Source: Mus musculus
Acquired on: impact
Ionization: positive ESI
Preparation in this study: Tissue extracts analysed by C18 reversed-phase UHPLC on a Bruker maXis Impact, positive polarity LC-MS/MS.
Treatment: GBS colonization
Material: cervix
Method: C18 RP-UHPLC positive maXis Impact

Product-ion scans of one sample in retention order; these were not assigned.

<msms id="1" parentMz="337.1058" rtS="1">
<MZ>294.919 312.930 276.909 308.911 337.108 295.919 313.929 290.904 306.904 317.938 258.899 288.897 272.888 314.920 277.910 300.903 299.904 297.897 260.956 298.895 309.906</MZ>
<RelativeIntensity>999 700 279 251 205 165 155 139 132 118 95 94 93 87 68 62 57 54 50 49 47</RelativeIntensity>
</msms>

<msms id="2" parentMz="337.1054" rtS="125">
<MZ>294.919 312.930 308.909 337.106 276.907 295.919 331.215 297.902 290.899 314.923 317.936 313.929 299.903 258.897 260.916 296.915 277.907 269.919 329.885 263.887 291.907 310.913 272.890</MZ>
<RelativeIntensity>999 614 285 201 177 162 140 127 123 117 115 106 103 102 92 73 68 66 66 63 60 59 53</RelativeIntensity>
</msms>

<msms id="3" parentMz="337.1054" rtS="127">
<MZ>294.918 312.931 337.106 308.906 276.908 295.919 290.896 299.906 258.901 296.914 313.928 269.920 309.914 314.929 317.939 278.908 331.213 292.902 297.897 326.923 310.911</MZ>
<RelativeIntensity>999 764 323 312 289 220 185 139 128 126 113 113 95 87 81 78 70 68 65 62 59</RelativeIntensity>
</msms>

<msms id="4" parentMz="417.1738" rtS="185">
<MZ>417.173 368.882 202.107 350.875 386.885 329.895 378.871 351.865 380.868 327.891 312.898 110.068 397.850 359.882</MZ>
<RelativeIntensity>999 134 120 103 72 67 66 49 47 47 43 41 41 39</RelativeIntensity>
</msms>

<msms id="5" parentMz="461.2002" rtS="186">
<MZ>461.200 459.183 428.855 359.877 129.104 446.867 202.110 414.850 110.073 416.844 216.125</MZ>
<RelativeIntensity>999 286 55 48 46 44 36 32 32 31 29</RelativeIntensity>
</msms>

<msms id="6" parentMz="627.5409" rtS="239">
<MZ>624.034 86.095 155.085 542.016 625.033 286.139 129.102 226.122 625.376 110.072 159.075 624.387 266.125 328.151 143.120 120.084 512.284 258.108 595.852 623.051 560.020</MZ>
<RelativeIntensity>999 133 124 118 98 85 84 83 83 73 61 57 54 54 51 50 47 45 45 44 44</RelativeIntensity>
</msms>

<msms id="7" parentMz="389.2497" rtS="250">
<MZ>389.252 336.917 364.912 318.895 368.878 328.886 359.873 354.921 346.902 308.903 299.902 382.910 123.118 320.227 269.923 352.869 360.875 365.910 262.917 300.893 329.883 337.915</MZ>
<RelativeIntensity>999 145 77 68 63 58 52 51 51 43 39 39 36 36 36 34 32 32 32 31 31 30</RelativeIntensity>
</msms>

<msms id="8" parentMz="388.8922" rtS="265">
<MZ>177.089 207.100 336.912 346.898 364.913 368.885 283.152 318.908 269.918 354.931 299.905 208.101 365.901 178.087 260.915 372.886</MZ>
<RelativeIntensity>999 310 102 75 69 69 55 44 42 39 36 35 34 31 31 30</RelativeIntensity>
</msms>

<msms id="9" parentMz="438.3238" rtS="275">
<MZ>338.232 438.322 298.202 339.236 368.884 378.871 299.208 396.884 195.140 350.875 332.877 389.850 322.881 232.937 370.894</MZ>
<RelativeIntensity>999 715 466 214 194 174 161 122 108 54 49 42 39 38 35</RelativeIntensity>
</msms>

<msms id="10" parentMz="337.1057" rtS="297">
<MZ>226.157 294.919 166.136 308.909 312.928 276.906 142.084 290.894 154.136 227.158 310.909 337.108 296.916 125.107 228.193 331.208 313.926 116.072 269.920 295.919 297.903</MZ>
<RelativeIntensity>999 280 178 178 161 146 115 104 97 96 88 88 81 74 74 73 70 50 48 47 43</RelativeIntensity>
</msms>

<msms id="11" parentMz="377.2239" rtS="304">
<MZ>377.219 308.906 299.903 375.206 290.897</MZ>
<RelativeIntensity>999 161 66 59 45</RelativeIntensity>
</msms>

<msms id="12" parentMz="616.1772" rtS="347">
<MZ>616.178 557.164 558.166 614.182 555.168 559.169 498.152</MZ>
<RelativeIntensity>999 284 113 72 20 17 12</RelativeIntensity>
</msms>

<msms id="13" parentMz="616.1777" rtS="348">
<MZ>616.178 557.164 558.167 614.182 555.169 559.170 498.151</MZ>
<RelativeIntensity>999 334 122 82 26 20 16</RelativeIntensity>
</msms>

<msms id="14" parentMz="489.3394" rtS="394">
<MZ>489.340 419.176 437.187 428.852 446.865 438.196 401.168 368.882 448.857 429.846 420.178 383.161</MZ>
<RelativeIntensity>999 119 91 64 38 28 25 22 20 19 15 13</RelativeIntensity>
</msms>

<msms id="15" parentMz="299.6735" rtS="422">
<MZ>184.075 154.943 228.978 190.964 172.952 136.932 104.108 216.979 198.969 131.003 149.011 266.952 210.968 125.002 192.959 112.993 248.939 230.930 162.947 180.958 86.098 118.919 139.032 246.991 167.024 163.016 232.930 258.043 176.939 217.985 296.058 212.925 95.085 185.079 105.111</MZ>
<RelativeIntensity>999 652 611 467 466 436 374 364 243 201 200 195 191 186 181 176 153 152 137 134 132 116 108 96 80 72 72 70 67 67 61 59 57 48 46</RelativeIntensity>
</msms>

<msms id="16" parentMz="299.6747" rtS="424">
<MZ>184.075 190.964 104.108 136.932 154.941 172.953 228.982 216.981 131.001 149.014 266.953 210.969 248.940 246.989 125.000 180.960 230.931 118.922 112.992 212.922 198.967 86.099 162.949 167.023 192.958 139.035 258.041 208.975 244.025</MZ>
<RelativeIntensity>999 480 434 431 428 398 396 274 235 215 211 199 199 199 180 157 149 131 128 128 119 110 91 87 86 82 74 74 53</RelativeIntensity>
</msms>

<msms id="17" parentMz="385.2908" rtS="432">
<MZ>385.293 337.208 369.205 184.077 355.217 163.017 198.969 338.206 283.263 232.932</MZ>
<RelativeIntensity>999 122 82 57 50 42 38 34 30 28</RelativeIntensity>
</msms>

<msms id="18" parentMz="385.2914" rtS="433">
<MZ>385.293 369.208 337.205 331.219 283.263 184.076 163.019 284.272 303.185 329.201 216.977</MZ>
<RelativeIntensity>999 199 137 128 125 105 84 61 60 59 56</RelativeIntensity>
</msms>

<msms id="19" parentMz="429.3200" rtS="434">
<MZ>429.320 387.222 369.208 184.073 216.980 264.271 258.050 198.970 339.216 250.937 328.380 357.243</MZ>
<RelativeIntensity>999 103 52 46 44 29 25 19 17 17 17 16</RelativeIntensity>
</msms>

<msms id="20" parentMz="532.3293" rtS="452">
<MZ>311.296 532.334 312.299 408.345 102.091 142.089</MZ>
<RelativeIntensity>999 330 267 92 85 44</RelativeIntensity>
</msms>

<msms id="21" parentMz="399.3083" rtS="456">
<MZ>399.309 337.207 339.222 331.215 163.016 311.191 338.208 355.216 319.196 313.205 184.075 125.000 321.211 357.232 329.198 343.194 86.096 198.966 332.228 293.181 349.231 337.163</MZ>
<RelativeIntensity>999 166 57 55 48 39 39 34 33 28 28 27 25 24 21 21 17 15 14 14 12 12</RelativeIntensity>
</msms>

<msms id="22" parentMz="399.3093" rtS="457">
<MZ>399.309 337.205 339.220 331.216 338.207 86.098 125.000 357.228 184.072 313.206 311.189 319.196 163.015 355.213 337.165 332.223 303.188 340.230 264.271 308.915 329.204</MZ>
<RelativeIntensity>999 162 83 57 52 44 41 39 38 32 32 29 27 21 16 16 16 15 14 13 12</RelativeIntensity>
</msms>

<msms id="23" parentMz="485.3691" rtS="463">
<MZ>371.265 184.075 380.273 216.979 264.263</MZ>
<RelativeIntensity>999 574 539 497 497</RelativeIntensity>
</msms>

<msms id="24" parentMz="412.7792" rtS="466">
<MZ>337.207 371.264 216.980 338.211 319.195 264.269 362.262 184.074 86.096 163.017 363.224 339.216 371.765 198.966 380.273 258.042 355.217 345.208 125.000 362.760 359.252 154.941 180.958 357.229 162.947 136.932 341.235 320.196 365.238 181.028 331.221 372.266 240.034 172.954 380.772 104.107</MZ>
<RelativeIntensity>999 324 239 215 206 200 199 190 159 158 146 143 142 141 141 125 124 114 107 105 99 85 81 78 75 74 74 71 71 71 69 60 56 55 55 50</RelativeIntensity>
</msms>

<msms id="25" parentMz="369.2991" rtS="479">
<MZ>369.299 216.978 264.270 198.969 180.959 362.262 258.044 184.076 162.949 240.035 136.931 362.772</MZ>
<RelativeIntensity>999 251 201 175 162 88 76 76 67 51 49 40</RelativeIntensity>
</msms>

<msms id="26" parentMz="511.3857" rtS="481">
<MZ>371.265 362.262 371.767 380.271 362.764 264.271 380.772 216.979 184.074 372.267 258.042 198.968 363.268 180.960 436.215 248.149 508.584 104.107 389.276 373.266 253.148 262.151 240.032 265.269 389.779 239.143 86.097 418.201 451.217 382.771 162.947</MZ>
<RelativeIntensity>999 430 427 314 271 242 165 146 135 135 131 104 101 86 71 53 53 51 48 46 43 43 42 41 40 40 38 33 33 32 31</RelativeIntensity>
</msms>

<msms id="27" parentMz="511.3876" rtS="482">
<MZ>371.267 362.262 371.769 380.270 264.269 362.762 380.771 198.969 258.043 184.075 180.960 372.270 436.218 216.979 162.948 363.265 240.033 248.146 381.278 253.142 265.275 389.275 86.098 371.991 104.108 418.204 391.781 239.138 252.151 382.772 261.160 484.492 364.255 276.054 266.150</MZ>
<RelativeIntensity>999 650 522 371 334 295 261 147 142 119 115 113 107 93 85 83 79 76 69 68 58 55 49 47 43 42 39 38 34 34 32 32 32 31 30</RelativeIntensity>
</msms>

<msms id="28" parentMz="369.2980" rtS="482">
<MZ>369.300 216.981 264.273 198.967 180.956 362.261 184.075 136.931 258.040 125.002</MZ>
<RelativeIntensity>999 163 146 112 91 89 67 58 51 38</RelativeIntensity>
</msms>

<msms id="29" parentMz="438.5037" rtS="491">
<MZ>438.504 367.194 163.016 125.000 368.195 154.942 86.096 369.199 186.223 342.886 184.070</MZ>
<RelativeIntensity>999 160 92 72 62 46 44 31 28 26 24</RelativeIntensity>
</msms>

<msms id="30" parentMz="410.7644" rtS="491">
<MZ>337.205 371.265 216.979 264.271 355.217 371.769 184.075 362.264 163.017 86.097 319.195 338.207 339.215 198.968 125.001 380.271 180.959 362.764 258.042 345.212 311.296 190.965 343.196 363.220 331.217 162.948 359.246 104.107 357.236 341.184 380.770 265.274 240.031 356.220 172.955 346.216</MZ>
<RelativeIntensity>999 247 240 233 218 175 170 165 157 156 150 116 115 108 107 99 94 85 78 71 62 62 60 59 55 53 51 50 50 43 42 41 41 40 39 35</RelativeIntensity>
</msms>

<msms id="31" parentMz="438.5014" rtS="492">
<MZ>438.505 367.196 163.016 184.074 124.999 369.207 86.096 368.202 371.194 154.944</MZ>
<RelativeIntensity>999 221 56 45 31 27 26 25 22 21</RelativeIntensity>
</msms>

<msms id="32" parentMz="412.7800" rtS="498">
<MZ>337.206 319.193 371.265 184.074 338.208 163.018 86.097 355.215 198.969 264.274 371.769 343.194 216.980 362.261 125.001 359.245 339.222 172.953 71.074 258.041 180.961 190.965 321.204 345.216 362.763 154.943 380.271 104.108 228.979 162.947 331.223 320.199 341.237 136.933 354.868 363.259</MZ>
<RelativeIntensity>999 236 222 194 187 171 164 161 157 134 110 108 93 86 79 79 77 74 69 61 61 58 58 58 57 53 52 46 44 42 39 38 37 35 35 35</RelativeIntensity>
</msms>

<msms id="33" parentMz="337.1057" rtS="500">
<MZ>331.216 313.206 337.106 332.222 314.211 295.192 71.084</MZ>
<RelativeIntensity>999 329 207 140 106 75 45</RelativeIntensity>
</msms>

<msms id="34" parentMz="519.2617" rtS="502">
<MZ>519.262 371.265 362.261 380.272 371.766 516.392 264.270 184.075 380.774 372.267 475.214 248.151 363.266 216.978 240.032 313.093 436.207 198.968 362.763 517.403</MZ>
<RelativeIntensity>999 107 42 41 34 22 19 19 15 11 11 10 9 9 8 8 8 7 7 7</RelativeIntensity>
</msms>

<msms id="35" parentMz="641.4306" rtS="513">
<MZ>641.433 283.265 639.402 311.294 284.267 390.851 460.808 620.732</MZ>
<RelativeIntensity>999 196 150 36 33 31 31 29</RelativeIntensity>
</msms>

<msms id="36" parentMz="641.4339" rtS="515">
<MZ>641.436 283.266 639.400 255.231 311.300 414.841</MZ>
<RelativeIntensity>999 185 121 64 42 31</RelativeIntensity>
</msms>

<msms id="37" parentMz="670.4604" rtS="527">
<MZ>670.460 283.264 311.298 668.616 284.268 667.599</MZ>
<RelativeIntensity>999 263 186 132 66 40</RelativeIntensity>
</msms>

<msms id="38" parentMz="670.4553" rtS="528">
<MZ>670.457 283.262 311.291 668.620 312.297 284.268</MZ>
<RelativeIntensity>999 250 225 135 99 53</RelativeIntensity>
</msms>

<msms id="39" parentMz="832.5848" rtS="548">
<MZ>184.074 146.983 832.581 830.566 647.502 649.516 773.509 771.492 648.503 650.520 772.495 774.514 86.097 627.533 625.519 651.529 164.993 829.553 775.524 341.304 628.545 339.293 770.479 185.077 489.234 626.521 646.491 645.486 766.574 652.594 830.465 652.534 208.001 776.516 147.987 804.556</MZ>
<RelativeIntensity>999 986 914 879 759 653 612 552 315 290 282 250 187 146 137 99 90 80 78 75 66 61 56 55 54 54 49 48 44 40 37 36 35 35 35 34</RelativeIntensity>
</msms>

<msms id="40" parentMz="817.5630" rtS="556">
<MZ>184.074 146.983 804.552 621.486 745.479 805.558 771.496 185.078 647.499 746.478 773.516 754.529 649.516 772.493 86.096 622.489 814.543 761.471 806.560 759.529 815.533 808.580 630.549 629.549 757.515 648.505 774.505 625.520 186.078 637.475 650.519 756.536 599.504 755.500 673.524 164.009</MZ>
<RelativeIntensity>999 427 303 173 171 135 120 105 99 91 84 83 81 73 71 61 59 54 53 52 50 50 49 47 46 46 46 44 42 41 37 36 36 35 35 35</RelativeIntensity>
</msms>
